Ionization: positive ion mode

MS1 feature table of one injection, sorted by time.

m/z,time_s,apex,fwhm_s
603.551,1045,3.3e1,9
629.572,1045,2.8e1,7
105.956,1045,1.1e1,10
708.502,1045,1.0e1,3
568.568,1045,3.8e1,10
645.604,1045,3.1e1,3
572.514,1045,2.2e1,6
250.180,1045,1.1e1,2
616.572,1046,3.9e1,7
550.539,1046,3.6e1,4
628.568,1046,3.3e1,4
339.353,1046,2.5e1,8
734.766,1046,1.8e1,5
480.447,1046,1.3e1,4
587.525,1046,3.1e1,6
553.546,1046,2.6e1,6
534.501,1046,2.4e1,3
518.463,1046,1.6e1,5
581.581,1047,3.9e1,5
540.551,1047,3.8e1,5
565.542,1047,3.0e1,4
443.330,1047,2.3e1,6
487.371,1047,1.9e1,3
511.493,1047,1.6e1,10
570.608,1047,1.5e1,4
605.579,1047,4.2e1,4
748.455,1047,4.1e1,4
691.674,1047,2.2e1,3
600.548,1047,1.8e1,8
598.545,1047,1.6e1,4
672.644,1048,2.6e1,4
229.145,1048,1.6e1,4
136.022,1048,1.3e1,7
576.538,1049,4.2e1,4
599.530,1049,2.4e1,10
215.131,1049,2.0e1,3
544.480,1049,1.6e1,4
616.574,1049,4.2e1,3
650.655,1049,4.1e1,8
591.549,1049,3.8e1,4
633.608,1049,3.1e1,4
182.190,1050,3.2e1,3
563.536,1050,2.4e1,5
112.090,1050,2.2e1,5
469.935,1050,9.1e0,4
596.604,1050,3.9e1,6
643.602,1050,2.7e1,3
601.536,1050,2.5e1,7
593.577,1051,3.9e1,7
630.594,1051,3.3e1,3
676.657,1051,3.3e1,6
645.592,1051,2.9e1,4
706.714,1051,2.6e1,6
708.701,1051,2.3e1,4
508.494,1051,2.2e1,6
582.594,1051,3.9e1,8
591.559,1051,3.9e1,4
647.632,1051,2.7e1,7
656.605,1051,2.5e1,3
197.973,1051,9.1e0,6
589.547,1052,3.5e1,9
609.602,1052,3.4e1,3
565.549,1052,3.2e1,9
603.556,1052,2.9e1,3
217.108,1052,2.5e1,3
102.095,1052,2.1e1,4
559.484,1052,1.5e1,2
556.581,1052,1.4e1,3
250.180,1052,1.3e1,4
111.017,1052,8.1e0,6
621.604,1052,3.5e1,7
734.733,1052,1.8e1,3
624.632,1053,3.7e1,4
547.498,1053,1.9e1,2
503.437,1053,9.1e0,6
646.635,1053,4.0e1,5
538.532,1053,3.9e1,10
576.539,1053,3.8e1,6
692.688,1053,3.7e1,3
643.587,1053,3.0e1,4
550.539,1054,4.1e1,4
686.662,1054,1.8e1,5
560.511,1054,2.3e1,6
546.504,1054,2.1e1,4
510.498,1054,2.0e1,6
112.085,1054,1.9e1,4
685.650,1054,1.2e1,4
273.168,1055,4.1e1,2
662.636,1055,3.9e1,4
563.527,1055,2.5e1,4
665.640,1055,2.3e1,4
147.936,1055,1.7e1,7
170.103,1055,1.4e1,10
603.558,1055,3.0e1,4
553.544,1055,2.6e1,3
331.204,1055,1.6e1,6
506.477,1055,1.4e1,6
644.597,1056,3.3e1,5
629.564,1056,2.9e1,3
522.493,1056,2.8e1,4
600.535,1056,2.4e1,5
217.109,1056,2.2e1,6
669.626,1056,1.8e1,5
639.670,1056,1.8e1,5
797.506,1056,1.5e1,5
528.537,1056,9.1e0,3
674.653,1057,3.3e1,4
190.990,1057,1.2e1,3
273.174,1057,3.1e1,2
535.493,1057,2.3e1,11
573.520,1057,2.3e1,5
544.484,1057,1.4e1,4
687.626,1057,1.3e1,4
588.550,1058,4.1e1,8
574.522,1058,3.7e1,13
666.652,1058,3.3e1,5
630.579,1058,3.3e1,5
870.782,1058,2.0e1,7
683.619,1058,1.2e1,3
702.873,1058,3.0e1,5
691.656,1058,2.5e1,4
627.562,1058,2.3e1,3
498.903,1059,3.9e1,7
686.642,1059,3.3e1,4
102.092,1059,1.9e1,6
531.385,1059,1.8e1,5
615.549,1059,3.0e1,5
510.491,1059,3.0e1,3
834.744,1059,1.9e1,4
902.715,1059,1.4e1,3
257.143,1059,1.3e1,6
149.933,1059,9.1e0,4
540.550,1060,3.8e1,7
609.594,1060,3.8e1,5
413.275,1060,3.1e1,9
469.926,1060,2.8e1,7
643.588,1060,2.5e1,5
401.939,1060,2.4e1,9
682.646,1060,2.4e1,5
507.469,1060,1.4e1,5
1045.728,1060,1.3e1,4
630.590,1060,3.2e1,3
524.523,1060,2.9e1,3
672.649,1060,2.2e1,5
548.516,1061,3.7e1,6
598.613,1061,3.1e1,3
102.132,1061,1.9e1,7
579.548,1061,3.5e1,5
690.691,1061,2.8e1,3
629.573,1061,2.7e1,6
572.513,1061,2.6e1,6
339.347,1061,2.1e1,9
593.576,1062,4.1e1,5
641.580,1062,3.2e1,4
637.818,1062,1.1e1,3
579.565,1062,4.0e1,3
644.603,1062,3.9e1,5
522.491,1062,3.0e1,3
637.654,1062,2.8e1,5
623.636,1062,2.6e1,6
714.673,1062,2.1e1,4
569.475,1062,2.0e1,3
619.591,1063,3.9e1,4
524.510,1063,3.4e1,4
744.726,1063,1.5e1,3
834.718,1063,1.3e1,4
686.654,1063,2.9e1,5
657.600,1063,2.1e1,4
676.664,1064,4.0e1,8
652.659,1064,3.8e1,4
703.603,1064,2.8e1,5
666.672,1064,2.7e1,5
605.906,1064,1.8e1,4
129.991,1064,2.7e1,18
706.727,1064,2.2e1,3
532.478,1064,1.7e1,4
170.097,1064,1.5e1,5
217.104,1065,2.9e1,5
561.505,1065,2.6e1,5
558.487,1065,1.6e1,5
111.019,1065,7.1e0,4
635.638,1065,3.3e1,5
521.480,1065,2.4e1,5
331.213,1065,1.9e1,6
149.932,1065,1.1e1,3
365.897,1065,1.1e1,4
629.564,1066,2.7e1,3
628.568,1066,2.5e1,3
559.491,1066,2.3e1,4
568.567,1066,4.1e1,5
581.572,1066,3.7e1,4
577.536,1066,3.5e1,4
145.989,1067,3.6e1,2
229.139,1067,1.5e1,5
599.511,1068,3.0e1,5
663.648,1068,2.5e1,6
656.641,1069,2.8e1,4
533.731,1069,2.0e1,3
139.929,1070,3.2e1,4
124.959,1071,2.4e1,5
